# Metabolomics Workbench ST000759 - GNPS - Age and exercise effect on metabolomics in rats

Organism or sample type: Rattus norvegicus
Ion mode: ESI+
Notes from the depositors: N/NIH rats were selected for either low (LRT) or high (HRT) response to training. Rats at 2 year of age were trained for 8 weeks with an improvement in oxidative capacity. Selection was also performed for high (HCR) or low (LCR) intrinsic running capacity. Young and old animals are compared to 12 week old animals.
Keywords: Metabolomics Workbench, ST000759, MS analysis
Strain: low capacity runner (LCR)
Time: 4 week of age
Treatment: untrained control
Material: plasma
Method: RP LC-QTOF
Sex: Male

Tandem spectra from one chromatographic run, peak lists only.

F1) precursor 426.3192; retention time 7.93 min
426.3211 ... 100, 417.3175 ... 17, 162.9460 ... 15, 100.1140 ... 9, 262.2552 ... 8
88.1151 ... 6, 222.0208 ... 5, 264.2754 ... 4, 102.1284 ... 2, 336.8596 ... 2
411.3178 ... 2, 409.2880 ... 2, 184.0761 ... 2, 308.2206 ... 2, 391.2525 ... 2
241.1495 ... 2, 240.0319 ... 2, 409.3319 ... 2

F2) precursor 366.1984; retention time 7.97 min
279.0930 ... 100, 88.1129 ... 48, 201.0465 ... 12, 349.2921 ... 6, 296.9095 ... 3
139.0130 ... 3

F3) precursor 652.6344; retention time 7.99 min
617.5403 ... 100, 355.3087 ... 89, 59.0642 ... 31, 297.2842 ... 30, 88.1161 ... 28
337.2743 ... 22, 261.1060 ... 19, 616.5910 ... 15, 59.0611 ... 5, 59.0693 ... 5

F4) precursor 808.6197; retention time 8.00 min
667.6005 ... 100, 184.0730 ... 40, 625.5214 ... 40, 749.5082 ... 38, 749.6226 ... 37
625.6274 ... 13, 417.3373 ... 13, 801.6799 ... 10, 420.3210 ... 9, 806.0110 ... 8
392.2941 ... 8, 748.6157 ... 7, 624.6384 ... 6, 389.3039 ... 5, 603.5283 ... 4

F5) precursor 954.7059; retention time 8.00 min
954.7128 ... 100, 867.6669 ... 50, 824.6691 ... 12, 894.6281 ... 10, 872.6354 ... 10
59.0620 ... 7, 563.4376 ... 6, 867.6268 ... 5, 823.6493 ... 4, 414.2664 ... 2
413.2674 ... 2

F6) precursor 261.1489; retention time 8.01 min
140.0052 ... 100, 98.9729 ... 98, 99.9765 ... 56, 88.1163 ... 53, 217.1907 ... 50
201.0971 ... 48, 140.9881 ... 40, 141.0408 ... 40, 98.9858 ... 34, 201.1080 ... 16

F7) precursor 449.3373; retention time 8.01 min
449.3361 ... 100, 59.0634 ... 66

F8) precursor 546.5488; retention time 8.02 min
546.5423 ... 100, 151.0950 ... 39, 89.0611 ... 7, 133.0875 ... 6, 449.3629 ... 4
270.2816 ... 2, 347.3114 ... 2, 100.1202 ... 2, 347.3256 ... 2, 291.2356 ... 2
87.0432 ... 1

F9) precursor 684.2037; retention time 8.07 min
684.2034 ... 100, 429.0886 ... 31, 341.0184 ... 21, 355.0705 ... 13, 221.0842 ... 5
281.0516 ... 4, 207.0328 ... 3, 266.9986 ... 2, 400.9849 ... 2, 147.0653 ... 2
295.1031 ... 1, 489.0591 ... 1, 324.9871 ... 1

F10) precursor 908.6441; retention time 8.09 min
908.6429 ... 100, 823.6624 ... 58, 764.5888 ... 16, 640.6017 ... 7, 850.6721 ... 6

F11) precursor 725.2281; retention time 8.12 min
413.2796 ... 100, 335.1241 ... 64, 725.2268 ... 38, 59.0626 ... 38, 413.2619 ... 29
335.1439 ... 13, 59.0702 ... 11

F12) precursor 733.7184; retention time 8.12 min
733.7202 ... 100, 628.5992 ... 20, 88.1137 ... 19, 553.4626 ... 10, 421.3224 ... 10
592.5821 ... 9, 313.2769 ... 9, 184.0756 ... 8, 616.6089 ... 7, 314.2782 ... 5
548.3394 ... 5, 262.2459 ... 4, 646.6244 ... 4, 264.2672 ... 3, 420.3311 ... 3
250.2643 ... 3, 646.5969 ... 2, 133.0898 ... 2

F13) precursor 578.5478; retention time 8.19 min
518.4718 ... 100, 518.4490 ... 69, 88.1143 ... 29, 494.4291 ... 27, 448.2747 ... 25
192.1123 ... 25, 561.5241 ... 21, 191.1106 ... 21, 275.1690 ... 20, 102.1250 ... 18
560.5329 ... 14, 414.2602 ... 12, 322.3250 ... 11, 188.1263 ... 8, 150.0993 ... 7
142.0551 ... 7, 81.0715 ... 5

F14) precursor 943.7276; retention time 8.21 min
413.2674 ... 100, 943.7276 ... 88, 553.4613 ... 31, 842.6735 ... 12, 815.7142 ... 5
839.6302 ... 5, 844.7311 ... 4, 926.6624 ... 3, 913.6390 ... 3, 856.6796 ... 3
837.6819 ... 3

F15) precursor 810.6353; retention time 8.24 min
669.6170 ... 100, 184.0730 ... 41, 751.5314 ... 3

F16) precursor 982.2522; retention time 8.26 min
982.2495 ... 100, 371.1009 ... 13, 355.0702 ... 11, 445.1203 ... 8, 429.0882 ... 6
341.0154 ... 5, 281.0508 ... 4, 503.1028 ... 3, 266.9989 ... 2, 519.1325 ... 1
778.5947 ... 1, 837.6948 ... 1, 223.0649 ... 1, 297.0878 ... 1, 835.1879 ... 1
415.0357 ... 1

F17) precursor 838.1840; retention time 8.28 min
778.6075 ... 100, 654.6124 ... 70, 779.6046 ... 21, 838.1823 ... 21, 655.6150 ... 8

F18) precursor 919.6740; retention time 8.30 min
919.6849 ... 100, 837.6772 ... 88, 778.6111 ... 16, 834.6753 ... 9, 654.6187 ... 7

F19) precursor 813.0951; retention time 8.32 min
794.6859 ... 100, 632.6331 ... 49, 264.2689 ... 33, 614.6216 ... 14, 650.6443 ... 6
282.2797 ... 3, 616.6411 ... 3

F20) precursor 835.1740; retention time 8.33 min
835.1722 ... 100, 805.6342 ... 5, 632.6320 ... 3, 832.5782 ... 2, 633.6315 ... 2
614.6238 ... 2, 615.6257 ... 2, 184.0733 ... 1

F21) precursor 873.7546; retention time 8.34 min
815.6981 ... 100, 873.7520 ... 24, 184.0730 ... 15, 786.6015 ... 8

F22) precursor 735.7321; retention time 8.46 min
735.7356 ... 100, 88.1136 ... 29, 630.6157 ... 21, 648.6307 ... 7, 264.2686 ... 3

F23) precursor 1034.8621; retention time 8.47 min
644.5952 ... 100, 1034.8708 ... 64, 1017.7985 ... 20, 413.2639 ... 11, 282.2795 ... 5
637.5414 ... 3

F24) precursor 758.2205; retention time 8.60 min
758.2213 ... 100, 281.0513 ... 17, 503.1076 ... 13, 429.0880 ... 9, 341.0180 ... 8
415.0371 ... 5, 355.0703 ... 5, 221.0842 ... 4, 147.0655 ... 2, 207.0316 ... 2
326.9662 ... 2, 266.9991 ... 1, 295.1032 ... 1, 741.1929 ... 1, 184.0729 ... 1

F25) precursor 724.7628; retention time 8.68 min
88.1131 ... 100, 619.6237 ... 47, 637.6282 ... 23, 89.1165 ... 14, 264.2696 ... 8
370.3563 ... 7, 618.6255 ... 6, 664.4591 ... 6, 601.6077 ... 5, 371.3624 ... 5
680.5883 ... 4, 369.3535 ... 4, 265.2749 ... 3

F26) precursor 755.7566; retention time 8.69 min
755.7584 ... 100, 88.1127 ... 19, 668.6560 ... 15, 580.5425 ... 8, 452.5236 ... 8
642.6401 ... 5, 451.5171 ... 5, 482.3890 ... 4, 611.9015 ... 4, 611.8751 ... 4
296.2952 ... 4, 453.3677 ... 3, 184.0745 ... 3, 695.5874 ... 3, 454.3651 ... 3
650.6520 ... 3, 695.5568 ... 3, 668.6781 ... 3

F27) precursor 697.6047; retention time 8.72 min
697.5983 ... 100, 582.5400 ... 13, 59.0629 ... 9, 370.3567 ... 8, 369.3454 ... 3
680.5681 ... 3, 580.5413 ... 3, 680.4366 ... 2, 582.5650 ... 2, 680.5342 ... 2
661.6896 ... 1, 637.3599 ... 1, 369.3556 ... 1, 398.2969 ... 1, 369.3779 ... 1
307.1576 ... 1, 307.1805 ... 1, 307.2053 ... 1

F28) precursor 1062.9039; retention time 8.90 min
672.6257 ... 100, 1062.9008 ... 49, 413.2659 ... 11

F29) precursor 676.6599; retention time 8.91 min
658.6484 ... 100, 676.6530 ... 57, 264.2679 ... 30, 640.6326 ... 12, 282.2778 ... 5

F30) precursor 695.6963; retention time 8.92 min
580.5375 ... 100, 632.6319 ... 24, 650.6462 ... 11, 264.2688 ... 7, 695.7057 ... 6
614.6192 ... 3

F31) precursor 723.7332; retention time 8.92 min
723.7256 ... 100, 632.6291 ... 53, 663.4528 ... 43, 706.4900 ... 25, 74.0974 ... 9
264.2646 ... 8, 688.6253 ... 8, 551.3392 ... 8, 650.6355 ... 6, 607.4105 ... 6
705.5555 ... 4, 608.5804 ... 4, 705.5900 ... 3, 580.5526 ... 3, 59.0627 ... 3
88.1136 ... 2, 646.6652 ... 2, 614.6330 ... 2

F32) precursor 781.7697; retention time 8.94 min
746.6261 ... 100, 722.4753 ... 59, 781.7635 ... 52, 132.1376 ... 42, 598.4904 ... 39
764.6494 ... 24, 598.5096 ... 21, 475.3319 ... 12, 184.0728 ... 11, 575.3475 ... 10
719.7213 ... 10, 721.4655 ... 9, 476.3352 ... 8, 576.4921 ... 8, 699.6442 ... 7
476.3134 ... 7, 699.6326 ... 7, 222.0531 ... 6

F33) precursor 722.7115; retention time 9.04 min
722.7123 ... 100, 59.0629 ... 10, 646.6508 ... 3, 704.6947 ... 2, 369.3507 ... 1
664.6657 ... 1, 607.5625 ... 1, 264.2674 ... 1, 581.5408 ... 1, 705.4837 ... 1

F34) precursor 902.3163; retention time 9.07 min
902.3185 ... 100, 88.1134 ... 28, 885.3609 ... 22, 842.5521 ... 19, 843.6381 ... 15
680.6185 ... 10, 843.6008 ... 9, 842.5362 ... 9, 842.5857 ... 9, 842.6418 ... 5
842.4709 ... 5, 59.0625 ... 5, 784.6169 ... 4, 184.0745 ... 4, 682.6210 ... 3
577.5224 ... 3, 815.7054 ... 2

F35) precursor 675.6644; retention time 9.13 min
640.6279 ... 100, 360.3527 ... 26, 675.6658 ... 11

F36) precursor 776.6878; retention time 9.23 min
640.6269 ... 100, 88.1137 ... 28, 716.5886 ... 26, 675.6568 ... 23, 716.4425 ... 14
591.3536 ... 14, 759.5712 ... 10, 680.6248 ... 9, 460.3844 ... 8, 132.1372 ... 7
360.3531 ... 7, 758.5435 ... 6, 591.3718 ... 6, 741.7445 ... 6, 184.0713 ... 5
177.1132 ... 5, 774.2539 ... 4, 400.3297 ... 4

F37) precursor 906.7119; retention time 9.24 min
906.7233 ... 100, 647.5026 ... 50, 649.5179 ... 15, 595.4716 ... 10, 889.6941 ... 8
585.4503 ... 5, 561.4536 ... 5, 623.4975 ... 5, 587.4629 ... 3, 621.4718 ... 2
571.4708 ... 2, 597.4859 ... 2, 361.2716 ... 2, 621.4969 ... 2

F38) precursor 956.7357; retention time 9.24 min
956.7364 ... 100, 645.4883 ... 25, 939.7070 ... 10, 669.4880 ... 9, 647.5037 ... 8
671.5036 ... 6, 637.4814 ... 5, 621.4896 ... 5, 611.4705 ... 4, 649.5184 ... 3
635.4603 ... 3, 896.6279 ... 2, 939.7687 ... 2, 680.6074 ... 1, 361.2754 ... 1
921.6916 ... 1, 385.2826 ... 1, 88.1116 ... 1

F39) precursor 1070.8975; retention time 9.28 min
1070.8948 ... 100, 680.6223 ... 78, 413.2668 ... 74, 663.4563 ... 3

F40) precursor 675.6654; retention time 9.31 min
640.6282 ... 100, 360.3523 ... 15, 675.6647 ... 12

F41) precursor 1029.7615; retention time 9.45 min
971.6802 ... 100, 59.0637 ... 88, 944.6509 ... 80, 969.6716 ... 79, 88.1133 ... 78
944.6965 ... 73, 947.6943 ... 62, 969.7025 ... 47, 1012.7844 ... 45, 947.7191 ... 37
969.5587 ... 19, 969.6366 ... 19, 859.6266 ... 18

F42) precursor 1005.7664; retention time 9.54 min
945.6920 ... 100, 947.7045 ... 73, 88.1134 ... 29, 920.6553 ... 7, 621.4856 ... 7
920.6884 ... 5, 988.7709 ... 4, 59.0625 ... 4, 89.1157 ... 4, 920.7230 ... 3

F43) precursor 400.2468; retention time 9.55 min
88.1146 ... 100, 383.2886 ... 6, 102.1295 ... 5, 339.9693 ... 4, 255.0506 ... 3

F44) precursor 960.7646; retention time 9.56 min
960.7640 ... 100, 649.5164 ... 20, 623.5057 ... 13, 625.5173 ... 12, 943.7507 ... 9
647.5078 ... 5, 945.6968 ... 5, 673.5189 ... 4, 651.5389 ... 3, 647.4916 ... 2
639.4914 ... 2, 88.1131 ... 2, 925.7805 ... 2, 337.2762 ... 2, 339.2912 ... 1
661.4841 ... 1, 613.4853 ... 1, 621.4929 ... 1

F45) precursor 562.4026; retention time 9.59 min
562.4001 ... 100, 88.1123 ... 23, 504.1965 ... 2, 465.3839 ... 2, 433.2227 ... 2
545.2916 ... 1, 102.1294 ... 1

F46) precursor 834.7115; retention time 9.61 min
834.7226 ... 100, 577.5202 ... 49, 184.0734 ... 47, 575.5019 ... 43, 523.4695 ... 13
603.5343 ... 4, 264.2685 ... 4, 775.5184 ... 4, 547.4726 ... 3, 530.5266 ... 3
561.4458 ... 3, 88.1130 ... 2, 817.6864 ... 2, 551.5054 ... 2

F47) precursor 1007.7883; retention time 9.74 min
947.7087 ... 100, 949.7131 ... 71, 922.6942 ... 15, 88.1135 ... 12, 990.8493 ... 8
623.5088 ... 5

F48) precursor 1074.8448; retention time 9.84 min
1074.8505 ... 100, 989.6943 ... 14, 973.7233 ... 4, 100.1126 ... 3, 1056.9155 ... 3
1027.8406 ... 3, 997.7705 ... 2, 184.0719 ... 2, 1014.7081 ... 1, 1056.9454 ... 1
997.8278 ... 1, 967.6077 ... 1, 974.7288 ... 1, 948.7274 ... 1, 1014.7435 ... 1
1057.8962 ... 1, 1056.8414 ... 1, 992.6678 ... 1

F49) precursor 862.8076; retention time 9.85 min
575.5024 ... 100, 603.5347 ... 93, 88.1130 ... 75, 577.5168 ... 53, 549.4860 ... 14
845.7139 ... 10, 551.4995 ... 8, 589.4742 ... 8, 313.2754 ... 5, 563.4742 ... 4
547.4680 ... 3

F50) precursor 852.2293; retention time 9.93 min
852.2266 ... 100, 548.7792 ... 26, 611.8767 ... 20, 612.8824 ... 18, 547.7731 ... 18
549.7779 ... 13, 547.4773 ... 5, 599.4916 ... 4, 613.8822 ... 4, 573.4753 ... 3
547.7422 ... 3, 610.8633 ... 2, 547.8044 ... 2, 547.4586 ... 2, 844.7352 ... 2
599.5249 ... 1, 549.4779 ... 1, 546.7734 ... 1

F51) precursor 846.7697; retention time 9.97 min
829.7148 ... 100, 549.4784 ... 95, 548.4727 ... 73, 601.5100 ... 60, 551.4943 ... 52
573.4788 ... 50, 550.4912 ... 49, 600.5037 ... 48, 575.4950 ... 39, 547.4659 ... 39
572.4747 ... 34, 577.5120 ... 26, 574.4897 ... 23, 576.5020 ... 21, 546.4592 ... 19
603.5253 ... 15, 602.5258 ... 13, 599.5018 ... 11

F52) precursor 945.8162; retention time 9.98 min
624.5070 ... 100, 626.5215 ... 81, 623.5032 ... 54, 928.7459 ... 51, 625.5193 ... 43
339.2905 ... 21, 600.5071 ... 20, 646.4904 ... 18, 599.5042 ... 12, 340.2934 ... 12
645.4875 ... 8, 622.4895 ... 7, 203.1794 ... 6, 269.2271 ... 6, 287.2365 ... 6
672.5051 ... 5, 285.2215 ... 5, 201.1641 ... 4

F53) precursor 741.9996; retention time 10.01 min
742.0082 ... 100, 577.8502 ... 31, 659.9340 ... 11, 576.8397 ... 1

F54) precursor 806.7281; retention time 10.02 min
806.7217 ... 100, 509.4584 ... 16, 184.0727 ... 16, 577.5178 ... 12, 547.4717 ... 12
533.4554 ... 12, 561.4881 ... 10, 549.4844 ... 10, 535.4693 ... 8, 507.4452 ... 6
563.5032 ... 5, 575.4979 ... 5, 589.5210 ... 4, 521.4530 ... 4, 519.4462 ... 3
537.4922 ... 3, 789.7106 ... 2, 523.4756 ... 2

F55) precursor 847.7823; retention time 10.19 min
574.4916 ... 100, 576.5074 ... 51, 550.4912 ... 51, 573.4869 ... 49, 552.5070 ... 35
549.4875 ... 27, 602.5207 ... 26, 548.4757 ... 26, 830.7283 ... 23, 575.5046 ... 23
551.5031 ... 19, 547.4699 ... 14, 578.5190 ... 12, 601.5165 ... 9, 812.7200 ... 7
577.5145 ... 5, 604.5355 ... 5, 313.2729 ... 4

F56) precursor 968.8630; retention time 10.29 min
968.8585 ... 100, 88.1133 ... 13, 905.8476 ... 1

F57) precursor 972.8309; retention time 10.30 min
627.5339 ... 100, 651.5331 ... 75, 671.5015 ... 27, 955.7720 ... 26, 341.3052 ... 19
203.1788 ... 7, 269.2270 ... 6, 649.5154 ... 5, 287.2371 ... 5, 311.2365 ... 5
625.5178 ... 4, 969.6956 ... 3, 385.2735 ... 3

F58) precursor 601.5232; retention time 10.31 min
601.5164 ... 100, 415.2513 ... 16, 416.2533 ... 8, 584.4504 ... 4, 384.3077 ... 2
177.1104 ... 2, 133.0845 ... 2, 439.3851 ... 2, 245.2266 ... 2, 135.1203 ... 2
151.1524 ... 1, 89.0600 ... 1, 416.2722 ... 1, 163.1418 ... 1

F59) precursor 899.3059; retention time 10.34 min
577.5179 ... 100, 625.5182 ... 28, 599.5031 ... 20, 881.7575 ... 18, 575.5024 ... 7
578.5219 ... 7, 287.2369 ... 7, 313.2736 ... 6, 339.2900 ... 6, 269.2262 ... 5
203.1794 ... 3

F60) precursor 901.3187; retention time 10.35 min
578.5202 ... 100, 579.5237 ... 91, 601.5159 ... 76, 883.7651 ... 42, 603.5330 ... 40
577.5153 ... 36, 627.5258 ... 32, 626.5209 ... 23, 901.3176 ... 18, 600.5079 ... 17
599.5013 ... 12, 602.5221 ... 10, 576.5038 ... 8, 613.8906 ... 7, 596.8570 ... 7
288.2382 ... 6, 287.2369 ... 6, 339.2878 ... 6

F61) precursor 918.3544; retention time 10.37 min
918.3490 ... 100, 613.8898 ... 100, 612.8846 ... 24, 614.8980 ... 24

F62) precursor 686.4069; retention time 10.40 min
343.0114 ... 100, 431.0850 ... 88, 222.0926 ... 49, 341.0125 ... 43, 357.0594 ... 35
355.0766 ... 27, 369.3395 ... 9

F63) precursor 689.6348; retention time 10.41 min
370.3559 ... 100, 369.3523 ... 75, 161.1331 ... 3

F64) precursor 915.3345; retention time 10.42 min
915.3304 ... 100, 611.8778 ... 62, 610.8712 ... 61, 612.8838 ... 45, 613.8904 ... 21
609.8656 ... 9, 614.8931 ... 3

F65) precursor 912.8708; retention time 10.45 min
591.5347 ... 100, 894.8619 ... 42, 895.7742 ... 29, 625.5178 ... 29, 613.5197 ... 22
589.5219 ... 13, 565.5170 ... 9, 639.5385 ... 9, 287.2378 ... 8, 614.6226 ... 7
339.2901 ... 6, 603.5344 ... 6, 264.2692 ... 6, 269.2264 ... 5, 609.8704 ... 5
327.2893 ... 5, 608.8643 ... 5, 611.5040 ... 4

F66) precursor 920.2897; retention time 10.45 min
615.8979 ... 100, 614.8956 ... 84, 613.8914 ... 33, 616.8970 ... 4

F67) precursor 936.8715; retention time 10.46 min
632.6337 ... 100, 936.8691 ... 48, 918.8630 ... 31, 264.2691 ... 15, 614.6225 ... 13

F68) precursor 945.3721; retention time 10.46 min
945.3712 ... 100, 88.1139 ... 4, 623.4965 ... 3, 674.5090 ... 2, 614.6364 ... 2
624.5207 ... 2, 100.1135 ... 1

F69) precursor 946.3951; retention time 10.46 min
946.3829 ... 100, 88.1143 ... 2, 102.1291 ... 1, 719.5809 ... 1

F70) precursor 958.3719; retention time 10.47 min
958.3763 ... 100, 654.6201 ... 9, 654.5976 ... 8, 59.0629 ... 4, 100.1119 ... 2
654.9248 ... 2, 650.5292 ... 2, 645.4740 ... 2, 88.1091 ... 2, 649.5090 ... 1
603.5299 ... 1, 628.5322 ... 1, 627.5242 ... 1, 612.8881 ... 1

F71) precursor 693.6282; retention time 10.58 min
371.3594 ... 100, 370.3559 ... 88, 693.6270 ... 57, 372.3623 ... 41, 369.3518 ... 28
676.5978 ... 4

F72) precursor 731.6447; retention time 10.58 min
731.6422 ... 100, 59.0639 ... 14, 184.0751 ... 11, 370.3545 ... 4, 59.0720 ... 2
371.3642 ... 1, 384.3809 ... 1

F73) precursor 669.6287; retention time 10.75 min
371.3589 ... 100, 370.3550 ... 82, 669.6256 ... 79, 372.3617 ... 44, 369.3517 ... 24

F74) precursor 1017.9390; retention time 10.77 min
1017.9374 ... 100, 369.3527 ... 40, 959.8088 ... 4, 883.7711 ... 4, 935.8149 ... 4
935.7833 ... 3, 737.6953 ... 2, 649.5786 ... 2, 102.1290 ... 2, 959.7727 ... 2
729.6605 ... 1, 973.7793 ... 1, 672.5859 ... 1, 898.8740 ... 1, 647.5764 ... 1
